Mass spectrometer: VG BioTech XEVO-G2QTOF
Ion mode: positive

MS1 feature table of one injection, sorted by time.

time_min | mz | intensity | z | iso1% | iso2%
1.14 | 361.995 | 2.0e2 | - | - | -
1.14 | 308.100 | 1.4e2 | - | - | -
1.14 | 293.007 | 1.3e2 | - | - | -
1.14 | 101.024 | 2.9e2 | - | - | -
1.14 | 379.963 | 1.9e2 | - | - | -
1.14 | 150.057 | 1.6e2 | - | - | -
1.14 | 335.977 | 5.0e2 | - | - | -
1.14 | 188.092 | 3.7e2 | - | - | -
1.14 | 277.932 | 3.5e2 | - | - | -
1.14 | 168.049 | 2.3e2 | - | - | -
1.14 | 149.928 | 1.2e2 | - | - | -
1.15 | 405.014 | 3.9e2 | - | - | -
1.15 | 123.053 | 1.3e2 | - | - | -
1.15 | 116.032 | 1.3e2 | - | - | -
1.15 | 174.072 | 3.4e2 | - | - | -
1.15 | 133.051 | 2.5e2 | - | - | -
1.15 | 259.961 | 2.2e2 | - | - | -
1.15 | 127.035 | 1.9e2 | - | - | -
1.15 | 97.030 | 1.7e2 | - | - | -
1.15 | 128.031 | 1.6e2 | - | - | -
1.15 | 133.046 | 1.5e2 | - | - | -
1.15 | 213.088 | 1.3e2 | - | - | -
1.16 | 129.051 | 2.6e2 | - | - | -
1.16 | 161.044 | 1.6e2 | - | - | -
1.16 | 204.086 | 1.6e2 | - | - | -
1.16 | 114.972 | 1.3e2 | - | - | -
1.16 | 115.044 | 1.3e2 | - | - | -
1.16 | 230.984 | 3.3e2 | - | - | -
1.16 | 188.090 | 2.0e2 | - | - | -
1.16 | 113.960 | 1.8e2 | - | - | -
1.16 | 451.987 | 1.5e2 | - | - | -
1.16 | 147.061 | 1.4e2 | - | - | -
1.17 | 130.966 | 4.2e2 | - | - | -
1.17 | 186.999 | 2.0e2 | - | - | -
1.17 | 305.029 | 1.7e2 | - | - | -
1.17 | 84.045 | 1.5e2 | - | - | -
1.17 | 349.956 | 1.4e2 | - | - | -
1.17 | 175.114 | 1.4e2 | - | - | -
1.17 | 275.998 | 1.3e2 | - | - | -
1.17 | 141.958 | 4.8e2 | - | - | -
1.17 | 72.080 | 2.3e2 | - | - | -
1.17 | 128.069 | 1.6e2 | - | - | -
1.17 | 619.977 | 1.6e2 | - | - | -
1.17 | 187.004 | 1.5e2 | - | - | -
1.17 | 96.960 | 1.4e2 | - | - | -
1.17 | 333.977 | 1.2e2 | - | - | -
1.17 | 332.560 | 1.2e2 | - | - | -
1.18 | 277.937 | 3.2e2 | - | - | -
1.18 | 113.963 | 2.2e2 | - | - | -
1.18 | 263.086 | 1.4e2 | - | - | -
1.18 | 184.989 | 1.2e2 | - | - | -
1.18 | 381.083 | 2.4e2 | - | - | -
1.18 | 277.027 | 1.4e2 | - | - | -
1.18 | 207.048 | 1.2e2 | - | - | -
1.21 | 72.082 | 2.5e2 | - | - | -
1.21 | 147.929 | 1.3e2 | - | - | -
1.22 | 202.957 | 4.3e2 | - | - | -
1.22 | 451.988 | 2.9e2 | - | - | -
1.22 | 176.092 | 2.2e2 | - | - | -
1.22 | 128.106 | 2.1e2 | - | - | -
1.22 | 287.983 | 1.6e2 | - | - | -
1.22 | 136.068 | 1.6e2 | - | - | -
1.22 | 140.996 | 1.5e2 | - | - | -
1.22 | 146.081 | 1.2e2 | - | - | -
1.23 | 256.082 | 4.4e2 | - | - | -
1.23 | 145.053 | 1.8e2 | - | - | -
1.23 | 343.912 | 1.8e2 | - | - | -
1.23 | 68.996 | 1.3e2 | - | - | -
1.23 | 124.039 | 5.8e2 | - | - | -
1.23 | 136.061 | 4.2e2 | - | - | -
1.24 | 133.057 | 4.8e2 | - | - | -
1.24 | 201.954 | 3.8e2 | - | - | -
1.24 | 148.061 | 3.1e2 | - | - | -
1.24 | 245.948 | 1.8e2 | - | - | -
1.25 | 173.960 | 1.4e2 | - | - | -
1.26 | 202.950 | 4.6e2 | - | - | -
1.26 | 130.096 | 3.8e2 | - | - | -
1.26 | 335.971 | 3.1e2 | 1 | 28 | -
1.26 | 409.017 | 2.2e2 | - | - | -
1.26 | 394.984 | 2.1e2 | - | - | -
1.26 | 391.975 | 2.0e2 | - | - | -
1.26 | 131.125 | 1.7e2 | - | - | -
1.26 | 452.988 | 1.3e2 | - | - | -
1.27 | 277.029 | 4.2e2 | - | - | -
1.27 | 215.013 | 1.2e2 | - | - | -
1.28 | 160.059 | 5.1e2 | - | - | -
1.28 | 263.013 | 3.2e2 | - | - | -
1.28 | 264.963 | 1.5e2 | - | - | -
1.29 | 160.097 | 5.2e2 | - | - | -
1.29 | 171.030 | 2.2e2 | - | - | -
1.29 | 101.023 | 1.9e2 | - | - | -
1.30 | 263.084 | 3.2e2 | - | - | -
1.30 | 220.121 | 1.4e2 | - | - | -
1.31 | 217.090 | 2.5e2 | - | - | -
1.31 | 381.071 | 1.3e2 | - | - | -
1.32 | 202.953 | 4.6e2 | - | - | -
1.32 | 219.131 | 2.5e2 | - | - | -
1.32 | 451.994 | 1.8e2 | - | - | -
1.32 | 133.032 | 3.0e2 | - | - | -
1.32 | 263.018 | 1.7e2 | - | - | -
1.32 | 104.055 | 1.2e2 | - | - | -
1.35 | 133.029 | 2.4e2 | - | - | -
1.35 | 175.106 | 2.4e2 | - | - | -
1.36 | 116.071 | 2.8e2 | - | - | -
1.36 | 291.946 | 2.7e2 | - | - | -
1.36 | 277.034 | 2.6e2 | - | - | -
1.36 | 391.979 | 1.2e2 | - | - | -
1.38 | 202.950 | 4.7e2 | - | - | -
1.38 | 231.096 | 3.4e2 | - | - | -
1.38 | 169.034 | 3.3e2 | - | - | -
1.38 | 111.044 | 2.6e2 | - | - | -
1.38 | 84.044 | 2.2e2 | - | - | -
1.38 | 161.041 | 1.7e2 | - | - | -
1.38 | 172.976 | 1.6e2 | - | - | -
1.38 | 204.088 | 1.3e2 | - | - | -
1.39 | 120.064 | 2.5e2 | - | - | -
1.39 | 139.040 | 1.8e2 | - | - | -
1.39 | 128.945 | 1.3e2 | - | - | -
1.40 | 153.129 | 1.3e2 | - | - | -
1.40 | 161.044 | 1.2e2 | - | - | -
1.41 | 287.979 | 2.5e2 | - | - | -
1.41 | 277.029 | 2.3e2 | - | - | -
1.41 | 158.019 | 1.7e2 | - | - | -
1.41 | 176.088 | 1.4e2 | - | - | -
1.41 | 143.956 | 1.2e2 | - | - | -
1.42 | 160.099 | 4.2e2 | - | - | -
1.42 | 153.043 | 2.7e2 | - | - | -
1.42 | 246.108 | 2.6e2 | - | - | -
1.42 | 264.966 | 1.6e2 | - | - | -
1.42 | 333.945 | 1.4e2 | - | - | -
1.44 | 162.076 | 4.3e2 | - | - | -
1.44 | 160.095 | 2.8e2 | - | - | -
1.44 | 157.049 | 2.2e2 | - | - | -
1.44 | 174.047 | 2.0e2 | - | - | -
1.44 | 127.040 | 1.3e2 | - | - | -
1.45 | 133.061 | 4.4e2 | - | - | -
1.45 | 277.034 | 2.3e2 | - | - | -
1.45 | 408.005 | 1.4e2 | - | - | -
1.45 | 258.131 | 1.4e2 | - | - | -
1.46 | 189.044 | 2.2e2 | - | - | -
1.46 | 175.113 | 1.6e2 | - | - | -
1.46 | 139.037 | 1.6e2 | - | - | -
1.46 | 148.055 | 1.5e2 | - | - | -
1.46 | 246.101 | 1.4e2 | - | - | -
1.46 | 144.063 | 1.3e2 | - | - | -
1.49 | 201.956 | 5.2e2 | - | - | -
1.49 | 409.017 | 4.8e2 | - | - | -
1.49 | 152.053 | 2.8e2 | - | - | -
1.49 | 193.035 | 2.4e2 | - | - | -
1.49 | 144.100 | 2.2e2 | - | - | -
1.49 | 172.096 | 2.1e2 | - | - | -
1.49 | 174.075 | 2.0e2 | - | - | -
1.49 | 409.034 | 1.4e2 | - | - | -
1.49 | 442.967 | 1.3e2 | - | - | -
1.51 | 188.093 | 3.2e2 | - | - | -
1.51 | 440.977 | 2.7e2 | - | - | -
1.51 | 68.998 | 1.7e2 | - | - | -
1.51 | 407.029 | 1.4e2 | - | - | -
1.51 | 206.014 | 1.4e2 | - | - | -
1.51 | 123.052 | 1.3e2 | - | - | -
1.52 | 140.004 | 3.4e2 | - | - | -
1.52 | 212.009 | 1.7e2 | - | - | -
1.52 | 242.983 | 1.6e2 | - | - | -
1.52 | 435.975 | 1.4e2 | - | - | -
1.54 | 160.105 | 4.9e2 | - | - | -
1.54 | 120.067 | 3.0e2 | - | - | -
1.54 | 68.994 | 1.8e2 | - | - | -
1.54 | 440.986 | 1.4e2 | - | - | -
1.55 | 391.988 | 2.0e2 | - | - | -
1.55 | 131.050 | 1.7e2 | - | - | -
1.55 | 129.051 | 1.6e2 | - | - | -
1.55 | 159.029 | 1.2e2 | - | - | -
1.56 | 188.088 | 2.4e2 | - | - | -
1.56 | 158.043 | 1.8e2 | - | - | -
1.56 | 428.033 | 1.7e2 | - | - | -
1.57 | 130.019 | 2.3e2 | - | - | -
1.58 | 524.054 | 2.1e2 | - | - | -
1.58 | 219.049 | 1.6e2 | - | - | -
1.58 | 333.060 | 1.3e2 | - | - | -
1.59 | 162.073 | 2.4e2 | - | - | -
1.59 | 246.107 | 1.2e2 | - | - | -
1.62 | 251.138 | 4.1e2 | - | - | -
1.62 | 136.075 | 3.8e2 | - | - | -
1.62 | 332.563 | 3.7e2 | - | - | -
1.62 | 376.158 | 3.1e2 | - | - | -
1.62 | 113.963 | 2.1e2 | - | - | -
1.63 | 428.040 | 3.3e2 | - | - | -
1.63 | 524.063 | 2.6e2 | - | - | -
1.63 | 148.060 | 2.5e2 | - | - | -
1.63 | 251.142 | 1.9e2 | - | - | -
1.63 | 147.929 | 1.3e2 | - | - | -
1.63 | 130.123 | 1.2e2 | - | - | -
1.63 | 664.112 | 2.9e2 | - | - | -
1.63 | 136.062 | 1.2e2 | - | - | -
1.64 | 141.958 | 5.5e2 | - | - | -
1.64 | 550.184 | 1.8e2 | - | - | -
1.64 | 175.108 | 1.6e2 | - | - | -
1.64 | 159.964 | 1.2e2 | - | - | -
1.64 | 187.939 | 1.2e2 | - | - | -
1.65 | 130.967 | 3.1e2 | - | - | -
1.65 | 201.951 | 1.9e2 | - | - | -
1.65 | 189.039 | 2.3e2 | - | - | -
1.65 | 335.977 | 1.6e2 | - | - | -
1.65 | 186.954 | 1.3e2 | - | - | -
1.65 | 138.057 | 1.3e2 | - | - | -
1.66 | 123.052 | 2.2e2 | - | - | -
1.66 | 176.092 | 1.4e2 | - | - | -
1.67 | 190.071 | 3.5e2 | - | - | -
1.67 | 123.055 | 3.6e2 | - | - | -
1.67 | 376.167 | 1.6e2 | - | - | -
1.68 | 335.944 | 2.3e2 | - | - | -
1.68 | 263.959 | 1.8e2 | - | - | -
1.68 | 128.949 | 3.3e2 | - | - | -
1.68 | 129.054 | 2.0e2 | - | - | -
1.68 | 287.982 | 1.2e2 | - | - | -
1.68 | 153.129 | 1.2e2 | - | - | -
1.69 | 157.013 | 4.6e2 | - | - | -
1.69 | 111.011 | 2.1e2 | - | - | -
1.69 | 411.185 | 1.8e2 | - | - | -
1.69 | 147.049 | 1.7e2 | - | - | -
1.69 | 114.053 | 1.4e2 | - | - | -
1.69 | 524.044 | 1.2e2 | - | - | -
1.69 | 202.955 | 3.1e2 | - | - | -
1.69 | 157.999 | 2.4e2 | - | - | -
1.69 | 160.098 | 2.2e2 | - | - | -
1.69 | 148.054 | 1.5e2 | - | - | -
1.70 | 115.038 | 1.7e2 | - | - | -
1.70 | 524.058 | 1.6e2 | - | - | -
1.70 | 143.957 | 1.6e2 | - | - | -
1.71 | 157.046 | 1.8e2 | - | - | -
1.71 | 98.983 | 1.8e2 | - | - | -
1.71 | 186.958 | 1.3e2 | - | - | -
1.71 | 182.962 | 1.2e2 | - | - | -
1.71 | 157.049 | 3.1e2 | - | - | -
1.71 | 428.031 | 2.3e2 | - | - | -
1.71 | 147.079 | 2.3e2 | - | - | -
1.71 | 139.041 | 1.9e2 | - | - | -
1.71 | 184.986 | 1.6e2 | - | - | -
1.71 | 135.944 | 1.5e2 | - | - | -
1.72 | 158.003 | 2.3e2 | - | - | -
1.72 | 130.005 | 1.5e2 | - | - | -
1.73 | 275.016 | 2.0e2 | - | - | -
1.73 | 149.929 | 1.5e2 | - | - | -
1.73 | 182.985 | 1.4e2 | - | - | -
1.73 | 147.041 | 1.3e2 | - | - | -
1.74 | 332.139 | 4.4e2 | - | - | -
1.74 | 159.027 | 4.3e2 | - | - | -
1.74 | 219.047 | 2.6e2 | - | - | -
1.74 | 148.058 | 2.3e2 | - | - | -
1.74 | 160.103 | 2.0e2 | - | - | -
1.74 | 393.186 | 1.5e2 | - | - | -
1.74 | 217.949 | 1.3e2 | - | - | -
1.77 | 258.125 | 5.7e2 | - | - | -
1.77 | 219.051 | 3.7e2 | - | - | -
1.77 | 376.200 | 3.2e2 | - | - | -
1.77 | 258.631 | 3.0e2 | - | - | -
1.77 | 159.032 | 2.9e2 | - | - | -
1.78 | 550.180 | 2.6e2 | - | - | -
1.78 | 480.197 | 2.1e2 | - | - | -
1.78 | 376.172 | 1.3e2 | - | - | -
1.79 | 147.044 | 3.0e2 | - | - | -
1.79 | 170.045 | 3.0e2 | - | - | -
1.79 | 123.045 | 2.9e2 | - | - | -
1.79 | 131.032 | 1.6e2 | - | - | -
1.79 | 381.069 | 1.6e2 | - | - | -
1.79 | 119.046 | 1.2e2 | - | - | -
1.81 | 464.209 | 3.3e2 | - | - | -
1.81 | 249.624 | 2.9e2 | - | - | -
1.81 | 91.054 | 1.5e2 | - | - | -
1.81 | 229.154 | 1.5e2 | - | - | -
1.81 | 416.194 | 1.3e2 | - | - | -
1.81 | 191.053 | 1.3e2 | - | - | -
1.82 | 103.054 | 2.1e2 | - | - | -
1.82 | 139.005 | 1.9e2 | - | - | -
1.82 | 306.180 | 1.8e2 | - | - | -
1.83 | 406.206 | 2.4e2 | - | - | -
1.83 | 156.038 | 1.4e2 | - | - | -
1.85 | 619.205 | 5.5e2 | - | - | -
1.85 | 426.161 | 2.1e2 | - | - | -
1.85 | 181.051 | 1.4e2 | - | - | -
1.85 | 302.131 | 1.2e2 | - | - | -
1.86 | 268.136 | 2.5e2 | - | - | -
1.86 | 138.054 | 1.2e2 | - | - | -
1.87 | 334.174 | 3.9e2 | - | - | -
1.87 | 281.113 | 2.3e2 | - | - | -
1.87 | 178.049 | 2.2e2 | - | - | -
1.87 | 240.610 | 2.1e2 | - | - | -
1.87 | 136.060 | 1.8e2 | - | - | -
1.87 | 167.590 | 1.6e2 | - | - | -
1.87 | 181.046 | 1.4e2 | - | - | -
1.87 | 153.131 | 1.2e2 | - | - | -
1.87 | 292.597 | 1.2e2 | - | - | -
1.87 | 189.121 | 1.2e2 | - | - | -
1.90 | 269.616 | 1.8e2 | 2 | 50 | -
1.92 | 202.951 | 5.4e2 | - | - | -
1.92 | 186.075 | 4.5e2 | - | - | -
1.92 | 128.950 | 3.4e2 | - | - | -
1.92 | 338.166 | 3.2e2 | - | - | -
1.92 | 190.049 | 3.1e2 | - | - | -
1.92 | 125.566 | 3.0e2 | - | - | -
1.92 | 552.175 | 2.5e2 | - | - | -
1.92 | 99.043 | 1.9e2 | - | - | -
1.92 | 169.973 | 1.6e2 | - | - | -
1.93 | 341.134 | 5.5e2 | - | - | -
1.93 | 129.054 | 1.8e2 | - | - | -
1.93 | 186.952 | 1.6e2 | - | - | -
1.93 | 269.160 | 1.3e2 | - | - | -
1.94 | 133.060 | 3.3e2 | - | - | -
1.94 | 299.156 | 2.4e2 | - | - | -
1.94 | 256.132 | 2.2e2 | - | - | -
1.94 | 250.117 | 2.2e2 | - | - | -
1.94 | 335.179 | 2.0e2 | - | - | -
1.94 | 256.619 | 2.0e2 | - | - | -
1.94 | 308.090 | 1.4e2 | - | - | -
1.95 | 348.155 | 4.3e2 | - | - | -
1.95 | 279.135 | 4.0e2 | - | - | -
1.95 | 169.977 | 2.1e2 | - | - | -
1.95 | 332.156 | 2.0e2 | - | - | -
1.95 | 250.157 | 1.9e2 | - | - | -
1.95 | 435.109 | 1.7e2 | - | - | -
1.95 | 193.015 | 1.5e2 | - | - | -
1.95 | 427.149 | 1.4e2 | - | - | -
1.95 | 143.033 | 1.2e2 | - | - | -
1.96 | 445.156 | 4.7e2 | 1 | 24 | -
1.96 | 440.169 | 3.1e2 | - | - | -
1.96 | 147.075 | 3.0e2 | - | - | -
1.96 | 128.945 | 1.6e2 | - | - | -
1.96 | 410.145 | 1.4e2 | - | - | -
1.96 | 162.057 | 1.4e2 | - | - | -
1.96 | 302.086 | 1.2e2 | - | - | -
1.97 | 279.131 | 5.3e2 | - | - | -
1.97 | 189.122 | 1.8e2 | - | - | -
1.97 | 96.961 | 1.6e2 | - | - | -
1.97 | 178.044 | 1.4e2 | - | - | -
1.97 | 313.130 | 1.2e2 | - | - | -
1.98 | 158.005 | 3.4e2 | - | - | -
1.98 | 348.147 | 2.1e2 | - | - | -
1.98 | 115.038 | 2.0e2 | - | - | -
1.98 | 409.137 | 2.0e2 | - | - | -
1.98 | 160.098 | 2.0e2 | - | - | -
1.98 | 114.053 | 1.7e2 | - | - | -
1.99 | 406.196 | 2.3e2 | - | - | -
1.99 | 264.634 | 1.9e2 | - | - | -
1.99 | 281.150 | 1.8e2 | - | - | -
1.99 | 649.226 | 1.6e2 | - | - | -
1.99 | 171.992 | 1.6e2 | - | - | -
1.99 | 111.043 | 1.4e2 | - | - | -
2.00 | 316.168 | 2.8e2 | - | - | -
2.00 | 553.175 | 2.8e2 | - | - | -
2.00 | 150.055 | 2.2e2 | - | - | -
2.00 | 257.119 | 1.8e2 | - | - | -
2.00 | 605.240 | 1.7e2 | - | - | -
2.00 | 240.607 | 1.7e2 | - | - | -
2.00 | 305.136 | 1.5e2 | - | - | -
2.00 | 352.160 | 1.3e2 | - | - | -
2.03 | 142.086 | 3.9e2 | - | - | -
2.03 | 111.019 | 2.2e2 | - | - | -
2.03 | 306.658 | 2.2e2 | - | - | -
2.03 | 157.011 | 1.4e2 | - | - | -
2.03 | 98.986 | 1.3e2 | - | - | -
2.03 | 221.095 | 1.2e2 | - | - | -
2.04 | 352.139 | 1.8e2 | - | - | -
2.04 | 211.598 | 1.8e2 | - | - | -
2.04 | 379.161 | 1.7e2 | - | - | -
2.04 | 352.193 | 1.4e2 | - | - | -
2.05 | 141.955 | 3.7e2 | - | - | -
2.05 | 158.001 | 3.5e2 | - | - | -
2.05 | 146.163 | 2.6e2 | - | - | -
2.05 | 273.133 | 2.4e2 | - | - | -
2.05 | 193.068 | 2.3e2 | - | - | -
2.05 | 440.668 | 1.8e2 | - | - | -
2.05 | 285.085 | 1.8e2 | - | - | -
2.05 | 139.040 | 1.7e2 | - | - | -
2.05 | 139.003 | 1.7e2 | - | - | -
2.05 | 115.088 | 1.5e2 | - | - | -
2.05 | 269.075 | 1.3e2 | - | - | -
2.05 | 372.156 | 1.3e2 | - | - | -
2.06 | 425.156 | 4.5e2 | - | - | -
2.06 | 292.200 | 4.0e2 | - | - | -
2.06 | 455.156 | 3.8e2 | - | - | -
2.06 | 201.093 | 3.3e2 | - | - | -
2.06 | 426.171 | 2.9e2 | - | - | -
2.06 | 166.085 | 2.8e2 | - | - | -
2.06 | 427.163 | 2.5e2 | - | - | -
2.06 | 306.106 | 2.1e2 | - | - | -
2.06 | 133.065 | 2.0e2 | - | - | -
2.06 | 248.138 | 1.9e2 | - | - | -
2.06 | 129.138 | 1.4e2 | - | - | -
2.06 | 147.930 | 1.4e2 | - | - | -
2.07 | 334.180 | 2.0e2 | - | - | -
2.07 | 438.145 | 1.2e2 | - | - | -
2.09 | 265.119 | 5.7e2 | - | - | -
2.09 | 455.166 | 3.2e2 | - | - | -
2.09 | 146.166 | 3.0e2 | - | - | -
2.09 | 316.164 | 2.1e2 | - | - | -
2.09 | 205.072 | 2.0e2 | - | - | -
2.09 | 120.078 | 1.8e2 | - | - | -
2.09 | 306.181 | 1.8e2 | - | - | -
2.09 | 307.152 | 1.7e2 | - | - | -
2.09 | 395.161 | 1.7e2 | - | - | -
